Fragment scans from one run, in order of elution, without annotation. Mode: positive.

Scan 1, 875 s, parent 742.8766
Strong, above 33% of base peak: 663.386 | Medium, 8-33%: 664.339, 607.328 | Weak, below 8%: 608.281

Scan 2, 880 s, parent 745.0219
Strong, above 33% of base peak: 663.392, 664.352 | Medium, 8-33%: 665.343, 607.343 | Weak, below 8%: 608.436, 675.266, 664.942, 736.196

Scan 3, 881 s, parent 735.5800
Strong, above 33% of base peak: 653.389, 654.306 | Medium, 8-33%: 655.316 | Weak, below 8%: 533.161, 635.362, 656.392

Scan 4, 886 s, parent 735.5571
Strong, above 33% of base peak: 654.344, 653.367 | Medium, 8-33%: 655.310, 653.044, 733.474 | Weak, below 8%: 635.249, 534.063, 656.434, 533.144, 517.169, 652.471, 498.273, 663.501, 731.608, 730.686, 656.130

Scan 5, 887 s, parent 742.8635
Strong, above 33% of base peak: 663.388 | Medium, 8-33%: 664.377, 607.301 | Weak, below 8%: 608.220

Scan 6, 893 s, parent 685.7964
Strong, above 33% of base peak: 624.211, 616.441, 629.464, 430.178, 620.493, 603.344, 667.355, 515.188, 424.928, 309.137, 641.121, 585.398, 639.461, 403.084, 612.303, 606.427, 641.328 | Medium, 8-33%: 385.053, 428.148, 458.178, 655.460, 328.021

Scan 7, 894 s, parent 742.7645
Strong, above 33% of base peak: 663.381 | Medium, 8-33%: 664.396, 607.298 | Weak, below 8%: 608.290, 737.405

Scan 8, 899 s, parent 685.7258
Strong, above 33% of base peak: 616.488, 668.619 | Medium, 8-33%: 220.954, 429.094, 641.429, 603.434, 684.204, 667.323, 602.991, 667.118, 646.303, 578.368, 651.366, 543.647, 317.898, 452.991, 640.646, 514.147, 441.178, 611.928, 445.210, 573.147

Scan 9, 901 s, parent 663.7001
Strong, above 33% of base peak: 607.291, 551.208, 552.228 | Medium, 8-33%: 608.345, 496.106, 495.140 | Weak, below 8%: 553.245, 496.994, 551.701, 644.588, 513.258, 543.414, 411.025, 609.299, 381.980

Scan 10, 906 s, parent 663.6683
Strong, above 33% of base peak: 551.198, 607.298 | Medium, 8-33%: 495.108, 496.193, 552.306, 608.293 | Weak, below 8%: 382.084, 581.261, 336.014, 553.179, 609.250, 311.267, 521.284, 384.084, 449.120, 448.930, 644.217, 631.243, 315.084, 282.869, 543.427, 552.578

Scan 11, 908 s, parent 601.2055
Strong, above 33% of base peak: 599.395 | Medium, 8-33%: 319.170, 301.021, 527.324, 582.390, 318.927, 539.268 | Weak, below 8%: 349.029, 581.646, 361.959, 513.870, 583.225, 312.071, 554.272, 257.147, 415.022, 301.813, 218.963, 473.084, 583.457, 556.433, 415.866

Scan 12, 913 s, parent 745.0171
Strong, above 33% of base peak: 663.387, 664.367 | Medium, 8-33%: 665.350, 607.282 | Weak, below 8%: 608.408, 743.333, 603.505, 742.464, 662.873, 739.659, 663.913, 738.720

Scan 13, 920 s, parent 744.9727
Strong, above 33% of base peak: 663.384, 664.360 | Medium, 8-33%: 665.332, 607.225, 603.435 | Weak, below 8%: 743.457, 604.491, 608.273, 603.582, 661.447, 487.176, 742.498, 725.750, 662.278, 727.579, 390.116, 696.550, 488.298, 599.365, 698.460, 699.317, 609.281

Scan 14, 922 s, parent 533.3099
Strong, above 33% of base peak: 531.277, 253.016, 279.991 | Medium, 8-33%: 253.300, 208.803, 490.056, 266.022, 372.053, 264.085, 451.032, 194.865, 514.208 | Weak, below 8%: 235.048, 363.111, 260.892, 320.206

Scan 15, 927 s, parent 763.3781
Strong, above 33% of base peak: 681.384, 529.215, 547.228, 682.376, 530.246 | Medium, 8-33%: 413.185, 548.274, 683.353, 414.175, 757.426, 681.892, 543.265 | Weak, below 8%: 758.420, 680.539, 531.312, 663.329, 759.487, 549.305, 760.523, 719.460, 415.021, 561.236

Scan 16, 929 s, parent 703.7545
Strong, above 33% of base peak: 569.239, 686.503, 252.012, 673.341, 444.917, 388.970, 569.390, 684.366, 559.178, 447.010, 420.919, 303.214, 428.960, 666.491, 407.091, 419.114, 685.371, 670.538, 414.991, 587.448, 503.116, 661.429

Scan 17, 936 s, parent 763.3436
Strong, above 33% of base peak: 682.302, 719.364, 761.572, 548.270, 622.179, 621.442, 681.311 | Medium, 8-33%: 591.366, 482.157, 664.179, 457.334, 639.368, 653.803, 663.366, 430.929, 720.288, 738.774, 547.009, 659.178, 623.458, 540.178, 483.210

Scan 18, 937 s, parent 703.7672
Strong, above 33% of base peak: 621.187, 418.868, 623.387, 622.327, 667.241, 350.029, 429.131, 685.447, 636.335, 376.057, 685.756, 503.034, 479.147, 345.178, 495.108, 375.209, 495.741, 561.459, 643.355 | Medium, 8-33%: 449.136, 282.955, 622.928

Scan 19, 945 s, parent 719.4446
Strong, above 33% of base peak: 577.490, 636.205, 497.159, 579.397, 578.368, 717.451, 498.025, 672.901, 592.303 | Medium, 8-33%: 547.179, 633.212, 269.054, 340.866, 283.079, 649.178, 296.898, 635.335, 699.491, 396.991, 588.455, 589.053, 575.492

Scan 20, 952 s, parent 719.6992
Strong, above 33% of base peak: 579.568, 673.164, 641.241, 577.521, 544.241, 577.341, 621.575, 578.366, 674.461, 208.865, 601.366, 436.061 | Medium, 8-33%: 271.085, 476.116, 549.209, 533.116, 425.022, 463.241, 436.209, 548.147, 663.400, 562.210

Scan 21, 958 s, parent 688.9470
Strong, above 33% of base peak: 507.053, 610.131, 564.303, 351.053, 607.381, 605.023, 447.178, 463.178, 606.431, 606.243, 605.311, 613.334, 671.459, 487.147, 635.491, 587.459, 606.748, 494.271, 466.283 | Medium, 8-33%: 339.084, 608.491, 687.292

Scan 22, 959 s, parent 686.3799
Strong, above 33% of base peak: 592.694, 607.226, 671.372, 684.478, 620.491, 608.096, 666.532, 326.942, 266.990, 287.928, 331.053, 551.159, 684.200, 667.210 | Medium, 8-33%: 406.147, 336.022, 431.116, 571.056, 639.522, 552.126, 404.959, 652.334

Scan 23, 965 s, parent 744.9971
Strong, above 33% of base peak: 664.315 | Medium, 8-33%: 663.367, 665.337, 608.235, 666.428, 609.085, 603.402, 472.115, 727.470, 489.152, 604.531, 743.294, 660.679 | Weak, below 8%: 460.053, 465.053, 552.241, 388.053, 539.272, 631.209, 689.178, 577.898, 302.023

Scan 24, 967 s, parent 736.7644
Strong, above 33% of base peak: 538.398, 456.174, 474.210, 556.401, 480.221, 574.391, 539.379 | Medium, 8-33%: 457.199, 276.129, 235.980, 540.407, 557.360, 394.230, 575.452, 481.208, 498.304, 558.420, 654.330, 559.418, 260.046 | Weak, below 8%: 510.386, 482.262

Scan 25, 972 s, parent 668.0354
Strong, above 33% of base peak: 587.351, 586.336 | Medium, 8-33%: 588.350

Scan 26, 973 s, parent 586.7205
Strong, above 33% of base peak: 530.259, 474.170 | Medium, 8-33%: 531.240, 475.171 | Weak, below 8%: 476.133

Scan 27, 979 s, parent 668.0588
Strong, above 33% of base peak: 587.355, 586.313 | Medium, 8-33%: 588.316 | Weak, below 8%: 531.350, 586.932, 588.016, 497.242, 580.147, 346.945, 390.866, 530.211, 419.022, 630.491, 651.429

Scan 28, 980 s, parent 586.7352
Strong, above 33% of base peak: 530.234, 474.115, 475.094 | Medium, 8-33%: 531.198 | Weak, below 8%: 568.330, 541.137, 532.247, 476.308, 570.178, 386.959, 459.224, 475.928, 505.117, 217.928, 560.240, 316.056, 290.021

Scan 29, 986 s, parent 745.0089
Strong, above 33% of base peak: 664.344, 665.448 | Medium, 8-33%: 663.444, 546.962, 743.466, 719.866, 666.178 | Weak, below 8%: 607.294, 655.459, 609.335, 663.249, 608.208, 552.334, 619.459, 489.099, 661.334, 489.278, 553.057, 573.397, 470.991, 608.710, 610.271

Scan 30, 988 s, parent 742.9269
Strong, above 33% of base peak: 663.368, 664.394 | Medium, 8-33%: 607.252, 608.276 | Weak, below 8%: 603.416, 665.382, 601.429, 609.269, 551.202, 462.918, 663.883, 665.025, 723.486, 697.520, 688.304, 375.180, 484.980

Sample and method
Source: Fungi
MS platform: amaZon X
Preparation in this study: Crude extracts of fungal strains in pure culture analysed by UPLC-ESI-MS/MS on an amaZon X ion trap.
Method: UPLC-ESI-MS/MS, amaZon X
Setting: root endosphere isolate
Material: crude extract of pure fungal culture
Dataset: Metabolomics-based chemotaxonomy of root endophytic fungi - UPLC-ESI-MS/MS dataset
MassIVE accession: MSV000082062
